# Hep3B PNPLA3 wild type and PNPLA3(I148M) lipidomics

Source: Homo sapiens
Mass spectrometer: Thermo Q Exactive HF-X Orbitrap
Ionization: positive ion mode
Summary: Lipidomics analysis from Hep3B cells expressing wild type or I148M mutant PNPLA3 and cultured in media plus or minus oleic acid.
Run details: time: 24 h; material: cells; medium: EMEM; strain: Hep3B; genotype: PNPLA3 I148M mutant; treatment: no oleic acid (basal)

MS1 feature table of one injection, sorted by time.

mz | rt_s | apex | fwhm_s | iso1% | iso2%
490.3889 | 344 | 6.2e5 | 13 | 38 | -
393.2976 | 353 | 7.3e5 | 9 | 21 | -
552.4024 | 363 | 2.2e6 | 17 | 31 | 7
510.3554 | 364 | 6.7e5 | 8 | 28 | -
745.6566 | 371 | 6.9e6 | 28 | 38 | -
665.5978 | 371 | 2.0e6 | 25 | 47 | -
683.6083 | 371 | 1.8e6 | 24 | 46 | 14
759.6722 | 371 | 7.7e5 | 17 | - | -
723.6010 | 372 | 6.3e6 | 25 | 49 | 13
747.6783 | 372 | 1.3e6 | 28 | 30 | 7
739.5739 | 372 | 9.8e5 | 18 | 46 | 17
275.2774 | 372 | 6.3e5 | 476 | - | -
760.6915 | 372 | 6.0e5 | 17 | 67 | -
699.6035 | 373 | 1.4e6 | 25 | 51 | -
718.6461 | 373 | 1.2e6 | 70 | 52 | -
926.6882 | 374 | 6.1e5 | 6 | 103 | -
725.6877 | 374 | 1.7e6 | 18 | 42 | -
367.3359 | 375 | 5.6e5 | 9 | 32 | -
659.5133 | 376 | 7.5e5 | 260 | - | -
401.3412 | 380 | 5.7e5 | 8 | 24 | -
955.7094 | 382 | 5.3e5 | 7 | 101 | -
702.2140 | 383 | 1.9e6 | 6 | 63 | 47
729.2247 | 383 | 5.9e5 | 6 | 60 | 45
747.6785 | 388 | 1.3e6 | 52 | 35 | -
570.4576 | 389 | 2.6e6 | 409 | 35 | -
526.4314 | 389 | 2.6e6 | 253 | - | -
665.5978 | 389 | 2.6e6 | 77 | - | -
614.4839 | 389 | 2.3e6 | 303 | 35 | 10
683.6084 | 389 | 2.2e6 | 77 | 47 | -
482.4051 | 389 | 1.8e6 | 390 | 32 | 7
739.5735 | 389 | 1.3e6 | 40 | 44 | 16
759.6723 | 389 | 9.0e5 | 86 | - | -
790.5889 | 389 | 7.0e5 | 57 | 50 | -
743.6408 | 389 | 5.7e5 | 37 | - | -
658.5101 | 390 | 2.0e6 | 258 | - | -
699.6036 | 390 | 1.9e6 | 77 | 45 | -
438.3789 | 390 | 9.4e5 | 99 | - | -
702.5366 | 391 | 1.4e6 | 279 | 40 | -
662.4975 | 391 | 5.3e5 | 6 | 111 | -
725.6876 | 392 | 1.6e6 | 35 | 43 | 10
666.6013 | 392 | 1.1e6 | 77 | 30 | -
721.5849 | 392 | 5.0e5 | 39 | - | -
703.6282 | 394 | 5.3e6 | 79 | 28 | 7
364.3571 | 395 | 5.0e5 | 8 | 22 | -
527.4348 | 396 | 7.5e5 | 251 | - | -
681.8451 | 402 | 4.9e5 | 9 | 135 | -
494.3604 | 404 | 1.7e6 | 7 | 27 | -
701.1926 | 410 | 5.0e5 | 9 | 124 | -
482.3241 | 412 | 8.4e5 | 36 | 36 | -
538.4233 | 413 | 1.3e6 | 15 | - | -
492.3683 | 414 | 5.1e5 | 36 | - | -
720.5408 | 420 | 4.9e5 | 8 | 115 | -
859.6058 | 422 | 8.9e5 | 19 | 54 | 17
441.2975 | 423 | 4.7e6 | 34 | 31 | 6
419.3155 | 423 | 4.4e6 | 26 | 29 | 4
464.3736 | 423 | 1.4e6 | 27 | 31 | 7
457.2714 | 423 | 1.2e6 | 34 | - | -
463.3534 | 423 | 1.1e6 | 26 | 31 | 6
760.6923 | 424 | 7.8e5 | 53 | 58 | -
729.6504 | 425 | 1.2e6 | 35 | 57 | 20
718.6461 | 427 | 1.5e6 | 77 | 55 | 15
352.2457 | 427 | 6.2e5 | 9 | 22 | -
406.3291 | 427 | 5.2e5 | 11 | 39 | -
338.3416 | 435 | 2.1e6 | 10 | 23 | -
470.4203 | 435 | 1.0e6 | 10 | 31 | -
492.4026 | 435 | 9.0e5 | 11 | 31 | 7
360.3235 | 435 | 7.7e5 | 7 | 26 | -
647.5124 | 441 | 5.3e5 | 12 | 41 | -
344.2948 | 443 | 5.2e5 | 6 | 33 | -
803.2429 | 444 | 5.8e5 | 5 | 69 | 44
776.2327 | 445 | 1.3e6 | 6 | 74 | 59
867.5171 | 448 | 3.1e6 | 7 | 55 | 16
889.4990 | 448 | 1.8e6 | 7 | 59 | 18
729.6505 | 448 | 1.0e6 | 35 | 55 | 18
772.5486 | 451 | 5.6e5 | 11 | 49 | -
606.4493 | 453 | 1.5e6 | 13 | 29 | 8
564.4025 | 453 | 8.6e5 | 7 | 33 | -
810.5279 | 454 | 2.5e6 | 7 | 53 | 16
673.5282 | 454 | 2.0e6 | 13 | 38 | 9
311.2580 | 454 | 1.3e6 | 13 | 19 | -
793.5014 | 454 | 6.6e5 | 9 | 54 | 19
815.4836 | 454 | 5.0e5 | 6 | 40 | -
746.6626 | 455 | 3.0e6 | 47 | - | -
650.4756 | 459 | 2.0e6 | 17 | 38 | -
814.5593 | 459 | 9.5e5 | 16 | 45 | -
849.5066 | 460 | 7.1e5 | 18 | 57 | 17
538.3869 | 463 | 1.2e6 | 7 | 31 | -
860.5440 | 464 | 6.0e5 | 8 | 47 | -
580.4338 | 464 | 9.2e5 | 13 | 36 | -
886.5593 | 470 | 1.0e6 | 7 | 55 | 16
836.5439 | 473 | 1.4e6 | 22 | 53 | -
337.2736 | 474 | 6.2e5 | 23 | 20 | -
366.3730 | 482 | 8.0e5 | 7 | 27 | -
778.5132 | 483 | 7.6e5 | 6 | 51 | 24
661.5278 | 487 | 1.2e6 | 11 | 39 | -
824.5419 | 492 | 8.0e5 | 7 | 58 | 23
822.5645 | 493 | 9.9e5 | 16 | 52 | -
325.2736 | 493 | 5.1e5 | 8 | 18 | -
780.5546 | 494 | 5.1e5 | 14 | 58 | 28
798.5641 | 495 | 3.3e6 | 20 | 47 | -
862.5591 | 495 | 5.2e5 | 18 | 58 | 23
886.5591 | 496 | 1.7e6 | 5 | 58 | 18
387.2895 | 496 | 5.2e5 | 7 | 34 | -
824.5798 | 497 | 9.3e5 | 35 | 56 | -
852.5540 | 501 | 1.5e6 | 12 | 54 | -
676.4913 | 502 | 2.6e6 | 45 | 39 | -
772.5495 | 502 | 8.1e5 | 18 | 38 | -
874.5431 | 502 | 6.8e5 | 5 | 48 | 16
597.4878 | 502 | 6.8e5 | 5 | 37 | -
719.5704 | 503 | 6.8e5 | 16 | 38 | -
776.5759 | 503 | 6.6e5 | 26 | 46 | -
800.5758 | 504 | 7.4e5 | 22 | 43 | -
664.4911 | 506 | 1.2e6 | 15 | 39 | -
271.1515 | 507 | 7.8e5 | 168 | - | -
687.5435 | 508 | 8.6e5 | 20 | 39 | -
522.3920 | 509 | 7.2e5 | 10 | 39 | -
788.5462 | 509 | 5.4e5 | 12 | 41 | -
774.5041 | 511 | 1.4e6 | 11 | 54 | -
850.2509 | 511 | 1.2e6 | 5 | 68 | 52
679.5749 | 513 | 1.3e6 | 21 | 50 | 15
717.5542 | 515 | 2.4e6 | 10 | 42 | -
429.3726 | 515 | 1.7e6 | 7 | - | -
430.3796 | 515 | 1.4e6 | 7 | 35 | -
469.3654 | 515 | 1.1e6 | 7 | 40 | 12
448.3908 | 515 | 8.5e5 | 7 | 38 | -
710.4755 | 516 | 3.3e6 | 7 | 46 | 9
888.5755 | 520 | 5.9e5 | 5 | 52 | -
828.5537 | 522 | 2.3e6 | 14 | 62 | -
313.2735 | 524 | 4.3e6 | 7 | 21 | -
795.5166 | 524 | 2.4e6 | 7 | 49 | 15
817.4981 | 524 | 1.5e6 | 7 | 47 | 14
639.5822 | 525 | 1.4e6 | 26 | 48 | -
498.4514 | 525 | 1.1e6 | 8 | 36 | -
1169.7164 | 525 | 6.9e5 | 5 | 62 | 28
800.5197 | 526 | 3.2e6 | 19 | 55 | -
690.5062 | 526 | 2.4e6 | 43 | 43 | -
595.4721 | 526 | 1.1e6 | 7 | 42 | -
1022.6622 | 526 | 9.4e5 | 6 | 55 | 22
674.6195 | 526 | 9.3e5 | 25 | - | -
520.4336 | 526 | 8.4e5 | 9 | - | -
659.5999 | 526 | 7.4e5 | 24 | - | -
638.6276 | 526 | 6.5e5 | 24 | - | -
566.4541 | 527 | 3.2e6 | 17 | 36 | -
758.4728 | 527 | 1.1e6 | 9 | 58 | 18
874.5434 | 527 | 2.8e6 | 5 | 49 | 19
597.4875 | 527 | 2.5e6 | 5 | 44 | 11
857.5166 | 527 | 9.4e5 | 5 | 54 | 13
657.5927 | 529 | 5.7e6 | 26 | 46 | -
802.5254 | 529 | 7.2e5 | 22 | - | -
854.5693 | 530 | 3.0e6 | 11 | 55 | 20
285.2422 | 531 | 6.4e5 | 16 | - | -
738.5295 | 532 | 1.4e6 | 8 | 45 | -
859.4819 | 532 | 8.7e5 | 11 | - | -
721.5014 | 532 | 7.7e5 | 12 | 34 | -
637.6241 | 534 | 1.3e6 | 26 | - | -
865.4958 | 534 | 9.3e5 | 13 | 48 | -
573.4876 | 534 | 6.5e5 | 7 | 39 | -
860.6095 | 534 | 6.3e5 | 11 | 57 | -
702.5068 | 535 | 6.5e6 | 20 | 38 | -
843.5141 | 535 | 5.2e6 | 12 | 49 | 17
900.5591 | 535 | 2.5e6 | 8 | 51 | 17
722.5332 | 535 | 2.1e6 | 14 | - | -
623.5030 | 535 | 2.0e6 | 8 | 43 | 9
750.5637 | 535 | 1.4e6 | 10 | 43 | -
883.5329 | 535 | 8.4e5 | 7 | 48 | -
712.5272 | 535 | 7.1e5 | 13 | - | -
782.5429 | 535 | 6.5e5 | 14 | 21 | 30
724.4890 | 535 | 5.9e5 | 13 | - | -
697.5251 | 536 | 4.0e6 | 10 | 38 | 8
878.5696 | 536 | 1.7e6 | 11 | 61 | 16
713.4962 | 536 | 5.9e5 | 8 | 50 | -
530.4544 | 537 | 5.0e5 | 7 | - | -
782.4967 | 538 | 3.7e6 | 7 | 47 | 13
683.6086 | 538 | 2.2e6 | 81 | 49 | -
352.2455 | 539 | 6.1e5 | 44 | - | -
747.5171 | 542 | 1.9e6 | 16 | 33 | -
772.5484 | 542 | 8.7e5 | 17 | 55 | -
311.2579 | 543 | 3.3e6 | 13 | 25 | -
746.6617 | 543 | 1.2e6 | 34 | - | -
657.5925 | 544 | 4.7e6 | 25 | 47 | 14
764.5441 | 544 | 4.4e6 | 17 | 50 | -
639.5823 | 545 | 1.2e6 | 23 | 44 | -
769.4992 | 545 | 1.1e6 | 13 | 39 | 13
808.5126 | 545 | 7.1e5 | 9 | 56 | -
674.6196 | 545 | 7.1e5 | 17 | - | -
679.5766 | 546 | 9.3e5 | 21 | 60 | -
611.5034 | 546 | 6.9e5 | 5 | 38 | -
888.5595 | 546 | 6.5e5 | 6 | 56 | -
1153.7195 | 548 | 1.2e6 | 6 | 74 | -
815.5623 | 548 | 5.8e5 | 11 | - | -
864.5742 | 549 | 1.2e6 | 9 | 58 | -
683.7031 | 550 | 1.3e6 | 13 | - | -
673.3701 | 550 | 1.2e6 | 13 | - | -
1356.0072 | 550 | 8.5e5 | 10 | - | -
679.5663 | 550 | 8.1e5 | 15 | - | -
684.7180 | 550 | 5.3e5 | 10 | - | -
803.5218 | 551 | 2.4e6 | 26 | - | -
716.4631 | 551 | 2.3e6 | 12 | 37 | 12
637.6243 | 551 | 1.1e6 | 28 | - | -
679.4415 | 551 | 7.0e5 | 14 | - | -
